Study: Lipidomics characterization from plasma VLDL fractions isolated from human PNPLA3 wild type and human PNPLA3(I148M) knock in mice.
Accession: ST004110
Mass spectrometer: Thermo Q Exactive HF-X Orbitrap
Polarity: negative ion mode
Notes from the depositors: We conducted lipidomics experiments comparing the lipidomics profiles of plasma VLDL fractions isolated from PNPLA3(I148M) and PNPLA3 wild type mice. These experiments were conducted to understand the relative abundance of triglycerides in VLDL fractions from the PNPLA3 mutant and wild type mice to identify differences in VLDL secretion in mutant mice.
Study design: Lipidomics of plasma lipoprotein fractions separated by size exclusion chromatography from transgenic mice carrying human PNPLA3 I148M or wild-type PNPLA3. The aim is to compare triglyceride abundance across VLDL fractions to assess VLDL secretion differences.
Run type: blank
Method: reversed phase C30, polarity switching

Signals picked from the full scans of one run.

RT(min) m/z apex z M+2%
18.70 349.8752 1.1e5 - -
18.70 230.0414 8.7e4 - -
18.72 543.0274 1.2e5 - -
18.72 697.5235 9.7e4 - -
18.73 317.0968 1.5e5 - -
18.73 249.1171 1.2e5 - -
18.73 313.0467 8.4e4 - -
18.73 457.1670 7.8e4 - -
18.75 285.9676 9.8e4 - -
18.75 371.9015 9.5e4 - -
18.75 624.8607 9.2e4 - -
18.76 663.6671 1.0e5 - -
18.76 248.8267 1.0e5 - -
18.76 239.1296 8.2e4 - -
18.77 300.0816 1.3e5 - -
18.77 301.1153 1.3e5 - -
18.77 1533.9544 1.1e5 - -
18.77 597.5719 9.3e4 - -
18.79 641.4609 1.2e5 - -
18.79 372.1271 1.0e5 - -
18.79 244.1066 9.6e4 - -
18.79 920.9529 8.6e4 - -
18.80 249.2202 2.1e5 - -
18.80 484.9552 1.4e5 - -
18.80 243.0606 1.1e5 - -
18.80 1079.8618 8.2e4 - -
18.82 763.6062 1.0e5 - -
18.82 396.8919 9.9e4 - -
18.82 304.9144 7.8e4 - -
18.82 577.5576 7.8e4 - -
18.83 506.8718 1.1e5 - -
18.83 552.9427 7.8e4 - -
18.83 241.0946 7.4e4 - -
18.85 644.9616 1.2e5 - -
18.85 429.3568 1.0e5 - -
18.85 384.0833 9.0e4 - -
18.85 362.9416 8.8e4 - -
18.85 207.9309 8.8e4 - -
18.86 652.8291 1.1e5 - -
18.86 232.9318 1.0e5 - -
